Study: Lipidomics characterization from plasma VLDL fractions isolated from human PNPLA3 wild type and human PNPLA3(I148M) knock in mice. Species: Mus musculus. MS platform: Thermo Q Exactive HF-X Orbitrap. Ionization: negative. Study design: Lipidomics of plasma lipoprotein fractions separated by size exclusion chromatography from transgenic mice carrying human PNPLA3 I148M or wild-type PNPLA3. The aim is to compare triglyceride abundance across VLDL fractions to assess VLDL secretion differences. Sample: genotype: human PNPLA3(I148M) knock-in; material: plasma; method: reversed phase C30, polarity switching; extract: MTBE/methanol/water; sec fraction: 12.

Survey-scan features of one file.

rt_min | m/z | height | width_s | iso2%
19.60 | 250.964 | 6.9e4 | 15 | -
19.60 | 367.907 | 6.8e4 | 9 | -
19.60 | 553.522 | 6.6e4 | 5 | -
19.62 | 374.907 | 7.8e4 | 25 | -
19.62 | 385.939 | 6.4e4 | 15 | -
19.63 | 372.127 | 7.5e4 | 6 | -
19.63 | 552.545 | 6.1e4 | 11 | -
19.65 | 399.960 | 1.0e5 | 81 | -
19.65 | 231.049 | 9.4e4 | 21 | -
19.65 | 772.958 | 8.3e4 | 20 | -
19.66 | 248.730 | 1.2e5 | 37 | -
19.66 | 513.452 | 7.6e4 | 10 | -
19.66 | 485.420 | 6.3e4 | 8 | -
19.68 | 224.911 | 1.6e5 | 32 | -
19.68 | 238.932 | 8.9e4 | 35 | -
19.68 | 262.989 | 8.8e4 | 19 | -
19.68 | 654.826 | 8.1e4 | 4 | -
19.68 | 737.581 | 5.1e4 | 6 | -
19.69 | 524.513 | 8.7e4 | 18 | -
19.69 | 276.104 | 8.2e4 | 12 | -
19.69 | 248.826 | 8.2e4 | 20 | -
19.69 | 457.166 | 7.3e4 | 7 | -
19.69 | 235.919 | 6.9e4 | 10 | -
19.69 | 243.103 | 6.0e4 | 10 | -
19.71 | 543.027 | 9.9e4 | 9 | -
19.71 | 550.944 | 7.4e4 | 9 | -
19.71 | 656.887 | 7.2e4 | 14 | -
19.72 | 266.910 | 1.0e5 | 27 | -
19.72 | 315.142 | 5.4e4 | 5 | -
19.72 | 535.935 | 4.8e4 | 7 | -
19.74 | 273.120 | 8.7e4 | 13 | -
19.74 | 736.586 | 8.3e4 | 22 | -
19.74 | 297.153 | 6.6e4 | 9 | -
19.75 | 249.023 | 1.5e5 | 52 | -
19.75 | 567.536 | 1.3e5 | 40 | -
19.75 | 200.919 | 1.2e5 | 58 | -
19.75 | 569.514 | 7.1e4 | 18 | -
19.75 | 260.916 | 6.3e4 | 12 | -
19.77 | 253.089 | 9.4e4 | 22 | -
19.77 | 258.121 | 7.1e4 | 8 | -
19.77 | 244.107 | 7.0e4 | 47 | -
19.77 | 411.385 | 7.0e4 | 11 | -
19.77 | 228.980 | 5.5e4 | 10 | -
19.78 | 814.602 | 1.4e5 | 26 | -
19.78 | 427.156 | 7.6e4 | 13 | -
19.78 | 225.897 | 7.6e4 | 18 | -
19.78 | 793.630 | 7.0e4 | 8 | -
19.78 | 621.619 | 6.4e4 | 8 | -
19.79 | 568.892 | 1.1e5 | 9 | -
19.79 | 540.858 | 9.8e4 | 60 | -
19.79 | 428.964 | 6.6e4 | 10 | -
19.81 | 510.882 | 8.2e4 | 8 | -
19.82 | 838.948 | 1.3e5 | 77 | -
19.82 | 737.583 | 8.6e4 | 4 | -
19.82 | 264.934 | 7.6e4 | 12 | -
19.84 | 457.167 | 8.3e4 | 6 | -
19.84 | 485.420 | 8.0e4 | 6 | -
19.84 | 346.998 | 7.0e4 | 28 | -
19.84 | 286.116 | 6.3e4 | 11 | -
19.84 | 421.943 | 5.8e4 | 8 | -
19.87 | 294.179 | 7.2e4 | 5 | -
19.87 | 300.976 | 6.8e4 | 12 | -
19.88 | 273.121 | 1.3e5 | 9 | -
19.88 | 249.120 | 8.0e4 | 16 | -
19.88 | 695.656 | 7.6e4 | 4 | -
19.88 | 758.944 | 7.5e4 | 7 | -
19.88 | 208.072 | 6.7e4 | 8 | -
19.90 | 455.412 | 1.1e5 | 20 | -
19.90 | 536.864 | 7.9e4 | 22 | -
19.90 | 472.936 | 7.3e4 | 10 | -
19.90 | 365.135 | 6.9e4 | 12 | -
19.90 | 301.525 | 6.8e4 | 18 | -
19.91 | 467.948 | 7.5e4 | 30 | -
19.91 | 255.110 | 6.8e4 | 9 | -
19.93 | 208.049 | 7.0e4 | 6 | -
19.93 | 510.498 | 6.1e4 | 7 | -
19.94 | 362.941 | 1.2e5 | 55 | -
19.94 | 652.828 | 5.9e4 | 10 | -
19.96 | 484.955 | 1.1e5 | 17 | -
19.96 | 656.886 | 1.0e5 | 8 | -
19.96 | 840.946 | 1.0e5 | 61 | -
19.96 | 538.529 | 9.1e4 | 32 | -
19.96 | 219.098 | 7.8e4 | 17 | -
19.96 | 439.889 | 7.6e4 | 32 | -
19.96 | 257.125 | 7.3e4 | 29 | -
19.97 | 236.106 | 8.3e4 | 18 | -
19.97 | 276.104 | 7.6e4 | 11 | -
19.98 | 248.830 | 1.1e5 | 105 | -
19.98 | 482.958 | 1.1e5 | 11 | -
19.98 | 204.970 | 7.8e4 | 9 | -
19.98 | 367.907 | 6.9e4 | 14 | -
19.98 | 550.945 | 6.5e4 | 8 | -
19.98 | 614.953 | 5.7e4 | 8 | -
20.00 | 541.483 | 1.1e5 | 25 | -
20.00 | 654.826 | 1.1e5 | 29 | -
20.00 | 568.893 | 9.4e4 | 6 | -
20.00 | 372.127 | 8.7e4 | 9 | -
20.00 | 400.109 | 8.7e4 | 11 | -
20.00 | 262.124 | 7.9e4 | 11 | -
20.00 | 500.906 | 7.7e4 | 6 | -
20.01 | 793.630 | 7.2e4 | 11 | -
20.01 | 421.943 | 6.4e4 | 8 | -
20.03 | 537.526 | 1.8e5 | 71 | -
20.04 | 411.385 | 8.2e4 | 16 | -
20.04 | 213.099 | 6.6e4 | 22 | -
20.04 | 430.929 | 5.6e4 | 11 | -
20.06 | 371.168 | 8.4e4 | 13 | -
20.07 | 227.028 | 1.1e5 | 12 | -
20.07 | 607.604 | 9.5e4 | 15 | -
20.07 | 554.874 | 8.8e4 | 50 | -
20.07 | 245.989 | 7.8e4 | 15 | -
20.07 | 920.952 | 7.0e4 | 20 | -
20.09 | 278.111 | 1.2e5 | 55 | -
20.09 | 250.981 | 1.2e5 | 141 | -
20.09 | 250.964 | 8.9e4 | 13 | -
20.09 | 249.116 | 7.9e4 | 11 | -
20.09 | 212.988 | 6.1e4 | 12 | -
20.10 | 371.901 | 1.2e5 | 35 | -
20.10 | 300.082 | 8.7e4 | 6 | -
20.10 | 231.048 | 8.5e4 | 17 | -
20.10 | 253.089 | 8.0e4 | 19 | -
20.10 | 514.894 | 7.0e4 | 6 | -
20.10 | 472.936 | 6.3e4 | 7 | -
20.12 | 427.156 | 9.6e4 | 14 | -
20.12 | 511.473 | 9.4e4 | 5 | -
20.12 | 524.513 | 7.2e4 | 19 | -
20.13 | 357.116 | 1.0e5 | 9 | -
20.15 | 224.911 | 1.5e5 | 19 | -
20.15 | 317.966 | 8.8e4 | 46 | -
20.15 | 568.893 | 8.6e4 | 11 | -
20.15 | 344.091 | 8.6e4 | 9 | -
20.16 | 249.214 | 8.0e4 | 3 | -
20.16 | 262.124 | 7.2e4 | 8 | -
20.16 | 763.605 | 6.5e4 | 5 | -
20.16 | 229.108 | 5.0e4 | 5 | -
20.18 | 303.914 | 1.5e5 | 90 | -
20.18 | 202.918 | 1.0e5 | 41 | -
20.19 | 604.852 | 1.5e5 | 17 | -
20.19 | 483.443 | 1.0e5 | 62 | -
20.19 | 249.120 | 9.5e4 | 9 | -
20.19 | 241.095 | 9.1e4 | 34 | -
20.20 | 225.897 | 9.9e4 | 39 | -
20.20 | 315.082 | 9.1e4 | 68 | -
20.20 | 484.955 | 6.5e4 | 8 | -
20.20 | 236.106 | 6.3e4 | 9 | -
20.22 | 212.911 | 7.6e4 | 7 | -
20.23 | 247.094 | 7.6e4 | 7 | -
20.23 | 342.053 | 5.3e4 | 8 | -
20.25 | 228.982 | 5.4e4 | 5 | -
20.26 | 538.926 | 1.3e5 | 75 | -
20.26 | 371.169 | 7.8e4 | 6 | -
20.26 | 467.948 | 7.5e4 | 11 | -
20.26 | 471.404 | 5.9e4 | 10 | -
20.28 | 248.938 | 1.5e5 | 5 | -
20.28 | 292.091 | 9.8e4 | 15 | -
20.28 | 208.049 | 8.1e4 | 43 | -
20.29 | 357.117 | 1.1e5 | 4 | -
20.29 | 540.857 | 8.4e4 | 17 | -
20.29 | 614.954 | 7.1e4 | 15 | -
20.29 | 331.113 | 5.9e4 | 13 | -
20.31 | 248.730 | 1.1e5 | 12 | -
20.31 | 756.946 | 1.0e5 | 34 | -
20.31 | 442.894 | 9.5e4 | 18 | -
20.31 | 719.587 | 8.9e4 | 33 | -
20.31 | 231.048 | 8.6e4 | 7 | -
20.31 | 314.109 | 8.4e4 | 18 | -
20.32 | 758.943 | 8.2e4 | 16 | -
20.32 | 365.135 | 6.5e4 | 6 | -
20.34 | 551.541 | 1.7e5 | 46 | -
20.34 | 232.932 | 1.4e5 | 27 | -
20.34 | 264.934 | 1.0e5 | 20 | -
20.34 | 358.086 | 1.0e5 | 77 | -
20.34 | 539.505 | 9.2e4 | 84 | -
20.34 | 285.967 | 8.7e4 | 4 | -
20.34 | 247.794 | 8.5e4 | 13 | -
20.34 | 428.102 | 8.2e4 | 38 | -
20.34 | 736.586 | 7.3e4 | 11 | -
20.34 | 597.546 | 6.4e4 | 5 | -
20.34 | 204.970 | 5.5e4 | 7 | -
20.35 | 608.846 | 7.7e4 | 16 | -
20.35 | 333.938 | 7.4e4 | 4 | -
20.35 | 367.907 | 6.6e4 | 10 | -
20.35 | 385.135 | 5.9e4 | 7 | -
20.37 | 329.158 | 1.2e5 | 53 | -
20.37 | 411.385 | 1.0e5 | 37 | -
20.37 | 250.160 | 9.4e4 | 39 | -
20.37 | 536.864 | 8.2e4 | 18 | -
20.37 | 229.108 | 6.3e4 | 7 | -
20.38 | 301.527 | 7.3e4 | 9 | -
20.38 | 375.164 | 5.8e4 | 9 | -
20.39 | 249.023 | 1.2e5 | 105 | -
20.41 | 482.958 | 1.2e5 | 23 | -
20.41 | 294.179 | 9.0e4 | 13 | -
20.41 | 300.976 | 8.5e4 | 11 | -
20.41 | 276.104 | 8.3e4 | 5 | -
20.42 | 654.826 | 7.0e4 | 5 | -
20.42 | 212.988 | 6.4e4 | 10 | -
20.44 | 612.959 | 6.1e4 | 7 | -
20.45 | 224.908 | 1.6e5 | 25 | -
20.45 | 236.930 | 1.5e5 | 25 | -
20.45 | 273.120 | 1.2e5 | 20 | -
20.45 | 566.561 | 7.4e4 | 6 | -
20.45 | 581.554 | 7.1e4 | 6 | -
20.45 | 522.911 | 6.5e4 | 5 | -
20.45 | 456.897 | 5.8e4 | 9 | -
20.47 | 500.906 | 8.4e4 | 9 | -
20.48 | 414.125 | 1.1e5 | 19 | -
20.48 | 568.893 | 8.3e4 | 11 | -
20.48 | 266.910 | 7.4e4 | 23 | -
20.48 | 208.072 | 6.8e4 | 17 | -
20.50 | 357.117 | 9.9e4 | 21 | -
20.50 | 995.879 | 9.7e4 | 6 | -
20.50 | 798.607 | 9.6e4 | 72 | -
20.50 | 249.116 | 9.1e4 | 6 | -
20.50 | 236.106 | 8.0e4 | 17 | -
20.51 | 248.729 | 1.3e5 | 5 | -
20.51 | 278.111 | 9.7e4 | 13 | -
20.51 | 331.113 | 8.3e4 | 11 | -
20.51 | 510.882 | 6.7e4 | 8 | -
20.53 | 595.568 | 1.1e5 | 118 | -
20.53 | 614.953 | 1.0e5 | 12 | -
20.53 | 212.910 | 9.5e4 | 15 | -
20.54 | 386.130 | 9.1e4 | 67 | -
20.54 | 472.936 | 8.8e4 | 40 | -
20.54 | 541.483 | 8.6e4 | 15 | -
20.54 | 247.094 | 7.5e4 | 11 | -
20.54 | 400.109 | 5.7e4 | 7 | -
20.55 | 250.964 | 1.1e5 | 24 | -
20.55 | 296.982 | 7.7e4 | 19 | -
20.55 | 372.127 | 7.1e4 | 16 | -
20.57 | 243.060 | 1.2e5 | 31 | -
20.57 | 607.604 | 9.5e4 | 16 | -
20.57 | 315.142 | 7.2e4 | 10 | -
20.58 | 253.089 | 8.5e4 | 26 | -
20.58 | 262.124 | 8.3e4 | 14 | -
20.58 | 244.107 | 7.4e4 | 9 | -
20.58 | 654.826 | 7.3e4 | 11 | -
20.60 | 325.034 | 5.6e4 | 7 | -
20.61 | 219.098 | 8.1e4 | 16 | -
20.61 | 723.687 | 7.4e4 | 17 | -
20.61 | 471.404 | 5.8e4 | 8 | -
20.61 | 239.074 | 5.3e4 | 13 | -
20.64 | 535.936 | 9.0e4 | 18 | -
20.64 | 367.907 | 8.6e4 | 8 | -
20.64 | 427.156 | 8.3e4 | 5 | -
20.64 | 624.861 | 5.8e4 | 4 | -
20.66 | 213.099 | 9.7e4 | 26 | -
20.66 | 276.104 | 8.0e4 | 6 | -
20.69 | 514.894 | 1.2e5 | 19 | -
20.70 | 565.557 | 1.7e5 | 82 | -
20.70 | 346.872 | 1.7e5 | 12 | -
20.70 | 362.941 | 9.8e4 | 18 | -
20.70 | 342.053 | 7.6e4 | 7 | -
20.70 | 227.115 | 6.5e4 | 5 | -
20.72 | 249.119 | 8.3e4 | 16 | -
20.73 | 439.889 | 9.7e4 | 77 | -
20.73 | 341.158 | 7.7e4 | 7 | -
20.73 | 243.103 | 6.6e4 | 13 | -
20.74 | 300.976 | 8.5e4 | 18 | -
20.74 | 235.919 | 7.4e4 | 22 | -
20.77 | 731.623 | 1.1e5 | 41 | -
20.77 | 304.127 | 8.1e4 | 12 | -
20.77 | 361.149 | 7.5e4 | 11 | -
20.77 | 489.930 | 6.2e4 | 7 | -
20.77 | 506.872 | 4.5e4 | 9 | -
20.79 | 521.915 | 9.5e4 | 34 | -
20.79 | 341.109 | 7.6e4 | 10 | -
20.79 | 219.098 | 6.5e4 | 10 | -
20.80 | 457.389 | 9.2e4 | 19 | -
20.80 | 458.895 | 7.9e4 | 23 | -
20.80 | 323.036 | 7.9e4 | 4 | -
20.80 | 387.164 | 7.6e4 | 8 | -
20.80 | 737.581 | 7.4e4 | 14 | -
20.80 | 625.577 | 7.1e4 | 7 | -
20.80 | 208.072 | 6.8e4 | 11 | -
20.82 | 278.111 | 1.1e5 | 20 | -
20.82 | 243.117 | 8.9e4 | 10 | -
20.82 | 244.106 | 8.6e4 | 5 | -
20.82 | 607.604 | 7.9e4 | 13 | -
20.82 | 421.942 | 7.8e4 | 10 | -
20.82 | 656.947 | 7.7e4 | 11 | -
20.82 | 300.132 | 7.1e4 | 10 | -
20.82 | 635.636 | 6.8e4 | 6 | -
20.83 | 342.053 | 9.0e4 | 4 | -
20.83 | 371.169 | 8.8e4 | 16 | -
20.83 | 466.944 | 7.9e4 | 11 | -
20.83 | 514.922 | 7.8e4 | 13 | -
20.83 | 457.167 | 7.8e4 | 9 | -
20.83 | 381.150 | 7.0e4 | 5 | -
20.83 | 249.150 | 6.2e4 | 10 | -
20.85 | 426.951 | 8.6e4 | 6 | -
20.85 | 522.912 | 8.0e4 | 15 | -
20.85 | 375.164 | 7.0e4 | 16 | -
20.85 | 568.892 | 6.2e4 | 10 | -
20.86 | 344.091 | 9.6e4 | 16 | -
20.86 | 203.020 | 8.0e4 | 12 | -
20.86 | 427.156 | 7.1e4 | 10 | -
20.86 | 365.135 | 6.1e4 | 9 | -
20.88 | 247.795 | 9.8e4 | 10 | -
20.88 | 621.620 | 9.6e4 | 17 | -
20.88 | 257.125 | 9.0e4 | 30 | -
20.88 | 250.160 | 8.8e4 | 10 | -
20.88 | 346.997 | 7.6e4 | 16 | -
20.88 | 276.104 | 6.1e4 | 10 | -
20.89 | 294.179 | 9.5e4 | 17 | -
20.89 | 262.124 | 7.4e4 | 6 | -
20.89 | 286.116 | 6.5e4 | 5 | -
20.90 | 623.599 | 1.2e5 | 27 | -
20.90 | 608.846 | 1.2e5 | 17 | -
20.90 | 852.964 | 9.6e4 | 30 | -
20.90 | 249.117 | 9.5e4 | 7 | -
20.90 | 315.082 | 9.1e4 | 17 | -
20.90 | 614.954 | 7.7e4 | 4 | -
20.90 | 269.140 | 7.3e4 | 10 | -
20.92 | 510.882 | 9.6e4 | 24 | -
20.92 | 367.907 | 9.1e4 | 44 | -
20.92 | 212.988 | 7.3e4 | 12 | -
20.93 | 579.573 | 1.4e5 | 98 | -
20.93 | 386.130 | 1.0e5 | 11 | -
20.95 | 248.730 | 1.1e5 | 27 | -
20.95 | 668.627 | 9.0e4 | 13 | -
20.95 | 249.214 | 8.5e4 | 23 | -
20.96 | 719.587 | 1.1e5 | 38 | -
20.96 | 798.607 | 9.9e4 | 17 | -
20.96 | 358.086 | 9.2e4 | 30 | -
20.96 | 212.911 | 9.1e4 | 16 | -
20.96 | 333.938 | 7.1e4 | 11 | -
20.98 | 348.870 | 1.6e5 | 20 | -
20.98 | 262.075 | 1.0e5 | 11 | -
20.98 | 743.596 | 9.9e4 | 34 | -
21.01 | 390.871 | 6.5e4 | 7 | -
21.01 | 654.825 | 5.8e4 | 6 | -
21.04 | 608.846 | 8.7e4 | 7 | -
21.04 | 356.977 | 4.6e4 | 5 | -
21.05 | 399.150 | 1.1e5 | 9 | -
21.07 | 276.104 | 8.6e4 | 29 | -
21.07 | 231.049 | 8.5e4 | 37 | -
21.07 | 219.098 | 7.8e4 | 5 | -
21.08 | 620.864 | 1.8e5 | 15 | -
21.08 | 372.127 | 9.1e4 | 17 | -
21.11 | 224.909 | 1.6e5 | 29 | -
21.11 | 249.117 | 9.8e4 | 22 | -
21.11 | 248.827 | 9.2e4 | 18 | -
21.11 | 315.103 | 6.0e4 | 5 | -
21.11 | 315.142 | 5.6e4 | 15 | -
21.12 | 258.121 | 7.4e4 | 18 | -
21.14 | 597.546 | 1.1e5 | 57 | -
21.14 | 317.966 | 1.1e5 | 34 | -
21.14 | 482.467 | 1.0e5 | 17 | -
21.14 | 246.121 | 8.9e4 | 36 | -
21.14 | 485.162 | 6.1e4 | 23 | -
21.15 | 586.838 | 1.2e5 | 20 | -
21.15 | 426.985 | 9.3e4 | 23 | -
21.15 | 584.840 | 9.0e4 | 12 | -
21.15 | 748.620 | 8.9e4 | 8 | -
21.15 | 763.605 | 7.7e4 | 11 | -
21.15 | 457.167 | 7.3e4 | 33 | -
21.15 | 375.164 | 7.0e4 | 9 | -
21.17 | 690.956 | 1.9e5 | 42 | -
21.17 | 484.955 | 1.8e5 | 10 | -
21.17 | 540.858 | 1.6e5 | 20 | -
21.17 | 467.948 | 1.6e5 | 15 | -
21.17 | 482.958 | 1.6e5 | 16 | -
21.17 | 466.945 | 1.5e5 | 11 | -
21.17 | 331.113 | 1.2e5 | 26 | -
21.17 | 300.082 | 1.2e5 | 15 | -
21.17 | 556.872 | 1.2e5 | 16 | -
21.17 | 386.130 | 1.1e5 | 23 | -
21.17 | 456.898 | 9.4e4 | 68 | -
21.17 | 400.109 | 9.4e4 | 29 | -
21.17 | 427.156 | 7.4e4 | 20 | -
21.18 | 250.964 | 1.4e5 | 24 | -
21.18 | 212.988 | 1.2e5 | 14 | -
21.18 | 384.084 | 1.2e5 | 49 | -
21.18 | 285.967 | 1.2e5 | 5 | -
21.18 | 396.891 | 1.1e5 | 10 | -
21.18 | 247.094 | 1.0e5 | 34 | -
21.18 | 212.911 | 1.0e5 | 12 | -
21.18 | 262.075 | 9.9e4 | 6 | -
21.18 | 580.576 | 9.4e4 | 20 | -
21.18 | 651.631 | 9.4e4 | 31 | -
21.18 | 508.869 | 9.1e4 | 10 | -
21.18 | 514.894 | 8.8e4 | 11 | -
21.18 | 594.964 | 8.4e4 | 11 | -
21.18 | 506.872 | 8.3e4 | 12 | -
21.18 | 724.690 | 7.4e4 | 11 | -
21.18 | 343.926 | 6.8e4 | 9 | -
21.20 | 278.111 | 1.2e5 | 22 | -
21.20 | 514.922 | 1.2e5 | 27 | -
21.20 | 458.895 | 1.2e5 | 26 | -
21.20 | 570.517 | 9.7e4 | 4 | -
21.20 | 510.883 | 8.9e4 | 11 | -
21.20 | 253.089 | 8.9e4 | 17 | -
21.20 | 208.049 | 6.9e4 | 33 | -
21.20 | 514.455 | 6.2e4 | 10 | -
21.21 | 656.886 | 1.3e5 | 17 | -
21.21 | 314.109 | 1.0e5 | 80 | -
21.21 | 472.936 | 9.9e4 | 54 | -
21.21 | 294.179 | 9.8e4 | 64 | -
21.21 | 854.961 | 9.5e4 | 17 | -
